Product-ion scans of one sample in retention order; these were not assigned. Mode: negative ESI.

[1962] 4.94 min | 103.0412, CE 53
strong (>30%): 59.0137 103.0413 57.0344
medium (5-30%): 60.9950

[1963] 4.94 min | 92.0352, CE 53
strong (>30%): 92.0355
medium (5-30%): 71.0481 73.3570 79.1675 51.0756

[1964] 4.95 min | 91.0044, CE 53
strong (>30%): 84.7992 68.7313

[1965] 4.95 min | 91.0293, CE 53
strong (>30%): 91.0292

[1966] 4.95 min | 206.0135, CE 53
strong (>30%): 98.0259
medium (5-30%): 206.0119 68.9274

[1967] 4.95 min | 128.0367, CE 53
strong (>30%): 128.0371 91.9753 72.5373 58.6797 60.2115 88.7104
medium (5-30%): 55.6230

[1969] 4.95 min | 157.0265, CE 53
strong (>30%): 137.4898 131.6446 65.1144 59.8236 54.8131 61.9588 64.9244

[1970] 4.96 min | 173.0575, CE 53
strong (>30%): 127.0531 106.5741 55.8292 80.7817 74.6817

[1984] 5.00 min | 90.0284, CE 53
strong (>30%): 90.0285
weak (<5%): 68.6025 63.2263 52.4206 69.5074 60.2900 59.5292

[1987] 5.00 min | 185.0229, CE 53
strong (>30%): 50.7461 71.7090 69.5697 55.7836 95.5141 110.2223 90.7158 73.0187 68.1071 62.8182

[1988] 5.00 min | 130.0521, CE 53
strong (>30%): 58.0297 88.0411 65.8402 66.7887 77.2793 82.6637 50.4405 105.6861 63.3735 68.1572 63.8923 53.3293

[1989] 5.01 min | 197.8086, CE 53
strong (>30%): 162.8407 197.8086 58.9992 122.8860

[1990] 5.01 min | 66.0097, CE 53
strong (>30%): 66.0098
weak (<5%): 64.4607 59.0013 61.3067 56.8346 52.3590

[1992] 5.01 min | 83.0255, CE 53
strong (>30%): 83.0257
medium (5-30%): 75.2935 65.5727 71.9521 60.3849 66.7218

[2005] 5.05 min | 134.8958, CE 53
strong (>30%): 134.8960 95.1154 99.9262 103.1395 58.0603

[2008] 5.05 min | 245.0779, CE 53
strong (>30%): 58.0296 245.0786 84.0098 59.0138 155.0466 112.0421 111.0781
medium (5-30%): 91.9773

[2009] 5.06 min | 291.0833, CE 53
strong (>30%): 91.9750 183.1048 55.9036 55.9863

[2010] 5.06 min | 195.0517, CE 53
strong (>30%): 139.8495 180.0576 104.8767 84.8749 52.0744

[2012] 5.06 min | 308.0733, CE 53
strong (>30%): 61.9883 74.3879 72.2996 83.6469 54.2628

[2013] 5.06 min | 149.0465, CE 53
strong (>30%): 128.0320 100.6054 103.7714 93.1684 140.6312 56.2710

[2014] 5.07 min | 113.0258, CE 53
strong (>30%): 68.9958
medium (5-30%): 85.2637 85.3387 88.4436 63.2688

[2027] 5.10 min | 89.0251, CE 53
strong (>30%): 89.0251
weak (<5%): 71.0139 87.0093

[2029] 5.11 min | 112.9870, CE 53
strong (>30%): 68.9958
medium (5-30%): 69.0347 98.0957 96.2353

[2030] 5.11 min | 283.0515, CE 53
strong (>30%): 162.2741 76.6161 91.7396 55.0571 78.3298 57.3575

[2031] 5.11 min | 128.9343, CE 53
strong (>30%): 109.1807 84.9436 84.7227 95.6543 114.8494 82.5313 53.9084

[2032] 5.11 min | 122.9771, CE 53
strong (>30%): 79.9577
medium (5-30%): 122.9776 94.9818 91.9773

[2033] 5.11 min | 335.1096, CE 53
strong (>30%): 89.0250
medium (5-30%): 237.8231 197.0064 51.0642

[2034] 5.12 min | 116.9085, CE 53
strong (>30%): 99.9268 73.0297 91.9762

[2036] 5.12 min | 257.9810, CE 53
strong (>30%): 176.0291 88.0131 87.0093 72.9044

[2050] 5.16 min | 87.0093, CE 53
strong (>30%): 87.0093
medium (5-30%): 68.5306 60.9730 64.6746 51.1630 74.5343

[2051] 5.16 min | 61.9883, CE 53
strong (>30%): 61.9884

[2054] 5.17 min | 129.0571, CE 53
strong (>30%): 84.9439 99.6663 102.4065 51.1681 85.0843 111.6697 68.2817 56.8760 50.5681 51.7434

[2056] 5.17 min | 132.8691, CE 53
strong (>30%): 132.8691
medium (5-30%): 72.9938 56.9091

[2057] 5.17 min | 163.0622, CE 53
strong (>30%): 73.0297 91.9739 66.1909 65.6236 50.4535 53.1903

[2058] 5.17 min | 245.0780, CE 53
strong (>30%): 91.9748 58.0298 97.7293 119.1863 83.2523 174.5856 107.4833 142.4078 180.5058 52.4950

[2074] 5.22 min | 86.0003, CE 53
strong (>30%): 86.0002
medium (5-30%): 69.7349 54.7631

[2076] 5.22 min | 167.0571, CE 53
strong (>30%): 85.8892 125.0825 100.8930 91.9744 147.8453

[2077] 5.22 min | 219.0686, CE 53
strong (>30%): 219.0680 115.0221
medium (5-30%): 91.9768 177.4892 203.4958 108.1877 56.8496 54.3475 71.5302 85.6990 114.2207 63.5023 74.5978 63.3883

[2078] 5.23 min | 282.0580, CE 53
strong (>30%): 147.0846 156.9249 83.3428 50.3574 70.2979 51.9154

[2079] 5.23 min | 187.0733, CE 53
strong (>30%): 58.0296 108.0470 59.0331 79.9578 78.0529

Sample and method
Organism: Rattus norvegicus
MS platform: Thermo Q Exactive Orbitrap
Study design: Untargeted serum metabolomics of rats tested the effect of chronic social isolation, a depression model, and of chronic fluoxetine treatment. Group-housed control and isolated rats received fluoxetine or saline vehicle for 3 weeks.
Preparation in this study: Serum (100 µL) extracted with cold methanol/acetone/acetonitrile (1:1:1), dried, reconstituted in methanol/acetonitrile; ZIC-HILIC LC-HRMS on Q Exactive Orbitrap, data-dependent MS2, Compound Discoverer.
Health: control (group housed)
Dose: 15 mg/kg/day
Time: 3 weeks treatment
Material: serum
Treatment: fluoxetine
Project: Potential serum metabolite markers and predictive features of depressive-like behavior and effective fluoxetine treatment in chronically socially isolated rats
